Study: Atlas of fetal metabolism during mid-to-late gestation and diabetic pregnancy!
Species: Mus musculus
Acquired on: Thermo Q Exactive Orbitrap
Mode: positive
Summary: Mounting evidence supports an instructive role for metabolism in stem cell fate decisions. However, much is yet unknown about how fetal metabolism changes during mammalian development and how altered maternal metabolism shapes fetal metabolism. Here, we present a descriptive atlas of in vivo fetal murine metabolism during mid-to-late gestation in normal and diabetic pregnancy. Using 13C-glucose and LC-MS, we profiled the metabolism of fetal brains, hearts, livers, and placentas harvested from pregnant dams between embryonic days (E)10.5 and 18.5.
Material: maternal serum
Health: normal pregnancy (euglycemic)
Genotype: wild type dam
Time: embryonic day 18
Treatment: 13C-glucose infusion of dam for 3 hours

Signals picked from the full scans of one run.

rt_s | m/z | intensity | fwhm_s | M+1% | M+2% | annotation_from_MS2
82 | 590.3583 | 1.8e6 | 9 | - | - |
85 | 532.3530 | 3.1e6 | 12 | 35 | - |
85 | 990.6103 | 2.1e6 | 12 | 54 | - |
85 | 384.5805 | 8.4e5 | 15 | 74 | - |
85 | 359.4815 | 6.6e5 | 12 | - | - |
85 | 288.6871 | 6.5e5 | 12 | - | - |
85 | 509.2776 | 6.4e5 | 23 | - | - |
85 | 518.3373 | 6.3e5 | 12 | - | - |
85 | 359.7323 | 4.6e5 | 12 | - | - |
88 | 504.3219 | 1.9e8 | 18 | 32 | 5 |
88 | 654.3294 | 1.9e7 | 15 | 33 | 8 |
88 | 487.2948 | 5.1e6 | 18 | 32 | - |
88 | 256.8496 | 4.4e6 | 17 | 54 | - |
88 | 389.2522 | 3.5e6 | 15 | 74 | - |
88 | 294.8599 | 3.4e6 | 15 | 43 | - |
88 | 351.2418 | 3.4e6 | 17 | 61 | - |
88 | 973.5834 | 2.5e6 | 12 | 63 | 25 |
88 | 263.6833 | 1.8e6 | 12 | 23 | - |
88 | 362.9854 | 1.6e6 | 12 | 34 | - |
88 | 334.4776 | 1.5e6 | 12 | 38 | - |
88 | 363.2361 | 1.4e6 | 12 | - | - |
88 | 637.3015 | 1.4e6 | 12 | 34 | - |
88 | 904.5877 | 1.3e6 | 20 | 47 | - |
88 | 638.3344 | 1.3e6 | 15 | 41 | - |
88 | 434.7784 | 1.3e6 | 17 | 42 | - |
88 | 290.1880 | 1.3e6 | 12 | - | - |
88 | 292.4417 | 1.1e6 | 12 | - | - |
88 | 72.7027 | 1.1e6 | 15 | - | - |
88 | 445.6344 | 1.1e6 | 17 | 94 | - |
88 | 334.7284 | 1.1e6 | 12 | - | - |
88 | 672.3398 | 1.1e6 | 15 | 37 | - |
88 | 540.4239 | 9.9e5 | 17 | 37 | - |
88 | 429.3710 | 9.8e5 | 23 | 43 | - |
88 | 483.6449 | 9.7e5 | 17 | 86 | - |
88 | 263.9341 | 9.5e5 | 17 | - | - |
88 | 350.2056 | 9.1e5 | 15 | 55 | - |
88 | 504.0270 | 7.7e5 | 12 | 146 | - |
88 | 801.5500 | 7.4e5 | 15 | - | - |
88 | 427.2629 | 7.3e5 | 15 | - | - |
88 | 780.5508 | 6.4e5 | 22 | 65 | - |
88 | 491.7939 | 5.3e5 | 32 | - | - |
88 | 350.5698 | 4.8e5 | 12 | - | - |
88 | 288.9379 | 4.8e5 | 9 | - | - |
88 | 434.0305 | 4.6e5 | 17 | - | - |
88 | 405.2717 | 4.4e5 | 12 | 68 | - |
88 | 433.7802 | 4.4e5 | 20 | - | - |
91 | 806.5662 | 2.0e7 | 20 | 54 | 21 | PC 38:6, C46H80NO8P [M+H]+
91 | 768.5659 | 1.8e7 | 17 | 47 | 13 |
91 | 782.5664 | 8.8e6 | 20 | 49 | 28 |
91 | 384.7706 | 6.6e6 | 20 | 49 | - |
91 | 834.5972 | 5.6e6 | 17 | 50 | 16 |
91 | 810.5978 | 4.6e6 | 20 | 52 | 19 | PC 38:4, C46H84NO8P [M+H]+
91 | 441.7862 | 3.8e6 | 17 | 46 | - |
91 | 786.5977 | 3.7e6 | 22 | 52 | 15 |
91 | 918.5737 | 3.7e6 | 14 | 52 | - |
91 | 300.1976 | 3.2e6 | 22 | 33 | - |
91 | 526.3590 | 1.7e6 | 17 | 69 | - |
91 | 764.5189 | 1.6e6 | 20 | 53 | - |
91 | 583.3750 | 1.4e6 | 17 | 84 | - |
91 | 89.6177 | 1.0e6 | 14 | - | - |
91 | 85.3956 | 9.2e5 | 14 | - | - |
91 | 756.5507 | 8.9e5 | 17 | 68 | - |
91 | 383.7628 | 8.5e5 | 14 | - | - |
91 | 338.3404 | 7.6e5 | 20 | - | - |
91 | 832.5822 | 7.1e5 | 14 | 65 | - |
91 | 557.5023 | 6.3e5 | 31 | 49 | - |
91 | 724.9642 | 5.8e5 | 17 | - | - |
91 | 506.2520 | 5.8e5 | 20 | - | - |
91 | 89.7293 | 5.4e5 | 17 | - | - |
91 | 504.6283 | 5.3e5 | 15 | - | - |
91 | 792.5507 | 4.7e5 | 17 | - | - |
91 | 902.5777 | 4.5e5 | 14 | - | - |
91 | 86.9511 | 4.5e5 | 17 | - | - |
91 | 568.4552 | 4.4e5 | 15 | - | - |
91 | 322.1925 | 4.4e5 | 28 | - | - |
94 | 758.5664 | 1.1e7 | 22 | 51 | 17 | PC 34:2, C42H80NO8P [M+H]+
94 | 766.5510 | 4.4e6 | 20 | 56 | - |
94 | 310.3090 | 2.7e6 | 25 | 25 | - |
94 | 591.5799 | 2.7e6 | 22 | 48 | 17 |
94 | 282.1546 | 2.6e6 | 11 | - | - |
94 | 293.1897 | 2.2e6 | 22 | 32 | - |
94 | 282.2910 | 1.7e6 | 16 | - | - |
94 | 280.1403 | 1.3e6 | 28 | - | - |
94 | 563.6960 | 1.3e6 | 25 | 40 | - |
94 | 563.9067 | 9.4e5 | 22 | 39 | - |
94 | 563.2011 | 9.2e5 | 22 | - | - |
94 | 282.2152 | 9.1e5 | 16 | - | - |
94 | 282.3428 | 8.5e5 | 14 | - | - |
94 | 916.5582 | 8.1e5 | 16 | 53 | - |
94 | 282.3032 | 8.1e5 | 25 | - | - |
94 | 599.3884 | 8.0e5 | 20 | 41 | - |
94 | 611.5331 | 7.6e5 | 25 | - | - |
94 | 619.6112 | 6.6e5 | 22 | - | - |
94 | 742.5508 | 6.0e5 | 19 | - | - |
94 | 589.5645 | 5.9e5 | 25 | - | - |
94 | 84.2845 | 5.6e5 | 22 | - | - |
94 | 394.3511 | 5.6e5 | 22 | - | - |
94 | 419.7732 | 4.7e5 | 16 | - | - |
94 | 336.9010 | 4.6e5 | 28 | - | - |
94 | 667.9475 | 4.5e5 | 20 | - | - |
